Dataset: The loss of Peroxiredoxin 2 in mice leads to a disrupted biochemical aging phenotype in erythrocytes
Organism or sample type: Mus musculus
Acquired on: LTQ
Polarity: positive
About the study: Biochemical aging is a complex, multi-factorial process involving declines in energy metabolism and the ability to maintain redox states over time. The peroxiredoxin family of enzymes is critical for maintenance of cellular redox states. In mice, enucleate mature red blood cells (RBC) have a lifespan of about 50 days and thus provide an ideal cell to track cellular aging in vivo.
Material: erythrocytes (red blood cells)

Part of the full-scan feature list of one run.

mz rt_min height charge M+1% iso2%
409.2 5.15 6.4e4 - - -
428.3 5.15 6.2e5 1 29 -
404.0 5.15 1.4e5 1 25 -
411.3 5.15 8.1e4 - - -
387.2 5.15 6.7e4 - - -
246.0 5.16 3.9e6 1 15 2
277.9 5.16 2.4e6 1 15 2
229.1 5.16 1.1e6 1 18 -
283.2 5.16 1.0e6 1 17 -
277.2 5.16 5.8e5 - - -
228.4 5.16 3.0e5 - - -
542.3 5.16 9.8e4 1 40 -
700.7 5.16 9.2e4 - - -
260.1 5.16 8.8e4 - - -
319.3 5.16 7.2e4 - - -
251.2 5.17 2.7e5 1 22 -
468.4 5.17 8.9e4 1 34 -
398.2 5.17 1.0e5 - - -
350.3 5.17 7.0e4 - - -
351.3 5.17 5.9e4 - - -
354.2 5.18 1.7e7 1 18 3
359.3 5.18 4.9e6 1 16 3
336.9 5.18 6.3e5 - - -
336.3 5.18 1.7e5 - - -
368.3 5.18 7.7e4 - - -
472.2 5.18 6.6e4 - - -
384.2 5.19 2.4e5 - - -
389.3 5.19 1.7e5 - - -
378.0 5.19 1.5e5 - - -
375.3 5.19 9.2e4 - - -
324.3 5.20 2.9e7 1 22 3
323.6 5.20 4.8e6 - - -
346.3 5.20 3.4e6 1 18 3
647.1 5.20 2.9e6 1 47 7
669.2 5.20 1.9e6 1 45 8
646.3 5.20 8.2e5 - - -
377.4 5.20 5.5e5 - - -
322.4 5.20 2.9e5 - - -
345.3 5.20 2.6e5 - - -
340.9 5.20 2.5e5 1 12 -
383.0 5.20 1.7e5 - - -
645.4 5.20 1.5e5 - - -
992.4 5.20 1.2e5 - - -
668.6 5.21 5.0e5 - - -
645.0 5.21 9.9e4 - - -
344.3 5.21 8.5e4 - - -
321.3 5.21 8.0e4 - - -
381.4 5.21 7.4e4 - - -
739.9 5.21 7.3e4 - - -
747.3 5.21 1.8e5 1 29 -
276.1 5.22 7.4e4 - - -
235.2 5.22 6.2e4 - - -
792.3 5.23 1.2e5 - - -
366.4 5.23 8.7e4 - - -
410.4 5.23 6.0e4 - - -
260.0 5.24 2.7e5 1 21 -
362.0 5.24 1.4e5 - - -
367.3 5.24 1.3e5 - - -
297.3 5.24 1.2e5 1 25 -
243.2 5.24 1.2e5 - - -
258.1 5.24 1.1e5 - - -
292.0 5.24 1.0e5 - - -
358.1 5.24 7.1e4 - - -
259.2 5.25 7.5e4 - - -
242.4 5.25 6.0e4 - - -
363.1 5.25 6.0e4 - - -
439.0 5.25 1.3e5 - - -
482.1 5.25 7.3e4 - - -
365.3 5.25 7.3e4 - - -
423.1 5.26 4.4e5 - - -
445.3 5.26 1.9e5 1 31 -
867.0 5.26 7.9e4 1 47 -
422.5 5.27 1.5e5 - - -
439.8 5.27 1.4e5 - - -
329.8 5.28 9.5e5 1 18 4
441.3 5.28 3.2e5 1 32 -
322.3 5.28 2.6e5 - - -
863.0 5.28 2.5e5 1 66 20
335.2 5.28 1.7e5 - - -
372.1 5.28 1.3e5 1 29 24
752.9 5.28 1.1e5 1 34 27
436.7 5.28 1.1e5 - - -
793.4 5.28 9.6e4 - - -
481.6 5.28 7.8e4 - - -
433.4 5.28 7.5e4 - - -
336.2 5.28 6.9e4 - - -
313.1 5.28 1.9e5 1 35 -
434.4 5.28 1.6e5 - - -
424.1 5.28 1.6e5 - - -
852.5 5.28 1.3e5 - - -
752.4 5.28 1.3e5 - - -
747.4 5.28 1.2e5 1 43 -
750.3 5.28 1.2e5 1 75 -
862.3 5.28 9.4e4 - - -
746.5 5.28 9.2e4 - - -
437.2 5.28 6.1e4 - - -
419.0 5.29 1.3e6 1 25 -
858.9 5.29 4.8e5 1 43 20
435.0 5.29 2.4e5 - - -
477.9 5.29 2.0e5 1 34 -
290.1 5.29 1.2e5 - - -
719.2 5.29 7.4e4 - - -
289.3 5.29 6.9e4 - - -
713.2 5.29 6.4e4 - - -
227.2 5.29 6.1e4 - - -
279.0 5.30 9.8e5 1 17 5
435.9 5.30 2.8e5 - - -
853.4 5.30 2.3e5 1 60 -
376.1 5.30 1.4e5 - - -
854.2 5.30 1.4e5 - - -
338.0 5.30 1.4e5 - - -
301.2 5.30 1.2e5 - - -
713.9 5.30 7.9e4 1 38 -
829.4 5.30 7.9e4 1 79 -
412.0 5.30 7.7e4 - - -
720.1 5.30 6.3e4 1 41 -
450.1 5.30 6.3e4 - - -
435.5 5.31 3.6e5 - - -
257.1 5.31 2.6e5 1 24 -
399.2 5.31 2.2e5 - - -
305.8 5.31 1.9e5 - - -
386.1 5.31 1.4e5 - - -
273.3 5.31 1.3e5 - - -
729.0 5.31 1.1e5 - - -
411.2 5.31 8.0e4 - - -
387.2 5.31 6.8e4 - - -
274.1 5.31 4.8e5 1 23 -
311.3 5.31 1.4e5 1 25 -
421.2 5.31 9.8e4 - - -
458.1 5.31 6.7e4 1 34 -
394.5 5.32 1.4e5 - - -
200.2 5.32 7.9e4 - - -
829.0 5.33 6.2e4 - - -
440.1 5.34 7.6e4 - - -
411.7 5.34 1.1e5 - - -
381.2 5.34 9.5e4 - - -
756.5 5.34 8.0e4 - - -
375.4 5.34 7.7e4 - - -
286.1 5.34 6.1e4 - - -
400.1 5.35 5.8e5 1 44 12
405.3 5.35 1.9e5 1 41 -
290.0 5.36 2.2e5 1 29 25
361.9 5.36 1.6e5 - - -
403.1 5.36 8.8e4 - - -
410.3 5.36 8.2e4 - - -
396.1 5.36 8.4e5 1 35 8
337.9 5.36 4.4e5 1 17 -
320.2 5.36 9.9e4 - - -
337.0 5.36 7.4e4 - - -
390.4 5.36 6.1e4 - - -
303.3 5.37 2.6e5 - - -
550.7 5.37 1.9e5 1 52 9
344.2 5.37 1.3e5 - - -
343.3 5.37 1.2e5 - - -
319.3 5.37 7.2e4 - - -
380.0 5.37 1.9e5 - - -
302.1 5.37 1.3e5 - - -
382.1 5.37 9.4e4 - - -
288.1 5.37 8.2e4 - - -
458.1 5.37 6.7e4 - - -
520.1 5.38 4.0e5 1 26 11
304.1 5.38 2.0e5 1 32 -
385.3 5.38 7.9e4 - - -
814.5 5.39 1.0e5 - - -
300.1 5.39 7.5e4 - - -
414.1 5.39 8.2e4 - - -
214.3 5.40 2.3e5 1 23 -
348.2 5.40 8.3e4 - - -
352.0 5.41 2.9e5 - - -
834.5 5.41 2.3e5 - - -
472.1 5.41 5.6e5 1 26 -
477.4 5.41 1.5e5 - - -
316.1 5.41 5.9e4 - - -
400.1 5.42 1.9e5 - - -
526.1 5.43 1.4e6 1 29 -
548.3 5.43 2.1e5 1 40 -
835.5 5.43 1.3e5 - - -
444.1 5.43 1.2e5 - - -
568.3 5.43 6.7e4 - - -
544.2 5.43 3.8e5 1 29 -
470.1 5.43 1.4e5 - - -
302.1 5.43 8.5e4 - - -
566.3 5.43 7.6e4 1 53 -
502.1 5.44 2.5e6 1 25 5
812.5 5.44 5.7e5 1 48 -
524.2 5.44 3.8e5 1 44 -
438.3 5.44 1.0e5 - - -
450.2 5.44 9.3e4 - - -
411.2 5.44 8.6e4 - - -
520.3 5.45 4.7e5 1 28 -
542.3 5.45 1.5e5 - - -
772.5 5.45 6.9e4 - - -
456.2 5.45 6.5e4 - - -
426.1 5.45 4.2e5 1 31 -
478.1 5.45 1.8e5 1 28 -
766.4 5.45 1.1e5 1 41 -
810.4 5.45 9.4e4 - - -
365.3 5.45 9.1e4 - - -
836.5 5.45 7.3e4 - - -
634.4 5.46 2.9e5 1 47 -
